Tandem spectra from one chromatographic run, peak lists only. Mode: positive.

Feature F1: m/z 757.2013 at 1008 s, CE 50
- abundant (above 30% of base peak): 460.222, 654.360, 749.437

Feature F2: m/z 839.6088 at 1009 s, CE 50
- abundant (above 30% of base peak): 110.071
- less abundant (5-30%): 120.081, 129.102, 139.137

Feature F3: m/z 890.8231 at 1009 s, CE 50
- abundant (above 30% of base peak): 553.310, 654.353, 750.433, 767.441, 768.447, 772.420, 866.503
- less abundant (5-30%): 400.163, 441.190, 445.208, 467.187, 476.259, 497.216, 524.245, 554.302, 637.332, 655.362, 656.363, 693.381, 749.449, 772.922, 813.422, 820.482, 842.455, 851.486

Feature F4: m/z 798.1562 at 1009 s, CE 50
- abundant (above 30% of base peak): 586.344, 654.363, 728.392, 756.961, 767.441

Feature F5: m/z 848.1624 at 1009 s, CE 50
- abundant (above 30% of base peak): 662.251, 674.406

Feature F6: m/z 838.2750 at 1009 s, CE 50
- abundant (above 30% of base peak): 110.071, 120.081, 134.889, 143.895, 150.145, 629.529
- less abundant (5-30%): 829.226

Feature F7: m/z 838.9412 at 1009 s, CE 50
- abundant (above 30% of base peak): 110.071, 120.081, 129.102, 468.971, 603.937
- less abundant (5-30%): 184.150, 215.006

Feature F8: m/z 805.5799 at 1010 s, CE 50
- abundant (above 30% of base peak): 654.359, 660.104

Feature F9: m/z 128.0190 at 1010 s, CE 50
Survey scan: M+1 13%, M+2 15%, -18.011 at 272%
- abundant (above 30% of base peak): 55.054, 82.065
- less abundant (5-30%): 67.912

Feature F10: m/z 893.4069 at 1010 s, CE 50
- abundant (above 30% of base peak): 553.311, 624.337, 654.358, 767.439

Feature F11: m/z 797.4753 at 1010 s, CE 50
- abundant (above 30% of base peak): 467.187, 524.248, 553.315, 637.328, 654.359, 655.361, 767.446, 768.438, 772.931, 791.421
- less abundant (5-30%): 412.228, 428.252, 578.307, 656.368, 749.445, 750.422, 795.005

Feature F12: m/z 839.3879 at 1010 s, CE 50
- abundant (above 30% of base peak): 110.071, 120.081, 129.103
- less abundant (5-30%): 479.717

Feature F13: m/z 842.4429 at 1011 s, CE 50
- abundant (above 30% of base peak): 466.275, 553.309, 570.303, 654.355, 750.413, 767.440
- less abundant (5-30%): 497.211, 538.228, 637.345

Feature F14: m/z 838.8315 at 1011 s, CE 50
- abundant (above 30% of base peak): 92.108, 110.071, 174.040, 209.917, 260.715, 299.356, 783.462

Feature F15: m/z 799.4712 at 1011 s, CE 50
- abundant (above 30% of base peak): 776.041

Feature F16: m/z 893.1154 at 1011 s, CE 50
- abundant (above 30% of base peak): 400.165, 518.514, 654.355, 767.438, 768.433

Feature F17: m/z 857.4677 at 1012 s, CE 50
- abundant (above 30% of base peak): 1589.759, 2406.095, 3899.921, 5753.775

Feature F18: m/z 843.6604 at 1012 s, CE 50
- abundant (above 30% of base peak): 417.215, 538.225, 749.423, 767.443, 837.894, 840.446

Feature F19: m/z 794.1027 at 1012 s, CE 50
- abundant (above 30% of base peak): 1467.834, 4671.036, 5196.677

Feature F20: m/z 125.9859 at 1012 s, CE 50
- abundant (above 30% of base peak): 62.014, 84.959, 108.044

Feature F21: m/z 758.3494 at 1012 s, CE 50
- abundant (above 30% of base peak): 758.101, 758.391, 873.452, 1101.545

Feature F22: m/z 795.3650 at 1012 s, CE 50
- abundant (above 30% of base peak): 84.081, 110.072, 232.204, 307.719, 409.869

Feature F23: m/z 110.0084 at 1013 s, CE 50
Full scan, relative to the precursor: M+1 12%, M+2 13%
- abundant (above 30% of base peak): 41.437, 47.027, 59.422, 66.430, 101.896

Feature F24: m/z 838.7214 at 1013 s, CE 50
- abundant (above 30% of base peak): 420.437, 672.257, 736.318

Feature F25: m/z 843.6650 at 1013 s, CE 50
- abundant (above 30% of base peak): 578.394, 767.430, 768.437, 784.433

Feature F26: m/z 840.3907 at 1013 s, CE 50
- abundant (above 30% of base peak): 405.218, 471.936, 767.447

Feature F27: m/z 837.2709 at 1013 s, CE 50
- abundant (above 30% of base peak): 110.072
- less abundant (5-30%): 94.558, 95.240

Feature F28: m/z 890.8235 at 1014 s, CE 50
- abundant (above 30% of base peak): 553.309, 654.359, 655.360, 767.441, 768.449, 772.427, 813.428, 820.488, 866.499
- less abundant (5-30%): 400.160, 441.196, 445.209, 467.191, 524.247, 538.227, 621.342, 637.332, 656.367, 749.442, 750.429, 759.914, 772.918, 773.429, 795.422, 867.500

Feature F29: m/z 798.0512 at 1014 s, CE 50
- abundant (above 30% of base peak): 589.344

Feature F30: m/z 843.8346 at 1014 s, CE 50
- abundant (above 30% of base peak): 466.284, 553.311, 654.358, 700.870, 753.309, 767.446

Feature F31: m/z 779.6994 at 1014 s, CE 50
- abundant (above 30% of base peak): 1137.138, 2598.682

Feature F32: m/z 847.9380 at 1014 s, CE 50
- abundant (above 30% of base peak): 442.503

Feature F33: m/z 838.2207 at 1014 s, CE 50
- abundant (above 30% of base peak): 93.057, 110.071, 120.046, 120.080, 441.508, 725.602

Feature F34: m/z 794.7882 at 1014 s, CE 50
- abundant (above 30% of base peak): 84.080, 88.014, 102.888, 245.952, 622.222

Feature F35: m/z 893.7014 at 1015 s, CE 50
- abundant (above 30% of base peak): 654.358, 767.436

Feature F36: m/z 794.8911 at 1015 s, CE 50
- abundant (above 30% of base peak): 1143.735, 4499.980

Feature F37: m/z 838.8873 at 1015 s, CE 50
- abundant (above 30% of base peak): 110.071, 120.081, 128.873
- less abundant (5-30%): 107.882, 129.103, 156.148

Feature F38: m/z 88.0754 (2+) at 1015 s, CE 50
- abundant (above 30% of base peak): 70.065, 88.076
- less abundant (5-30%): 42.944, 43.018, 63.662, 84.817, 124.933, 135.619, 152.502, 161.460

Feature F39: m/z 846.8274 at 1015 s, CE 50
- abundant (above 30% of base peak): 710.700

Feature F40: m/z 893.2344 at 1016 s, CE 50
- abundant (above 30% of base peak): 482.303, 584.941, 767.437

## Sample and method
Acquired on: Thermo Orbitrap Exploris 240
Sample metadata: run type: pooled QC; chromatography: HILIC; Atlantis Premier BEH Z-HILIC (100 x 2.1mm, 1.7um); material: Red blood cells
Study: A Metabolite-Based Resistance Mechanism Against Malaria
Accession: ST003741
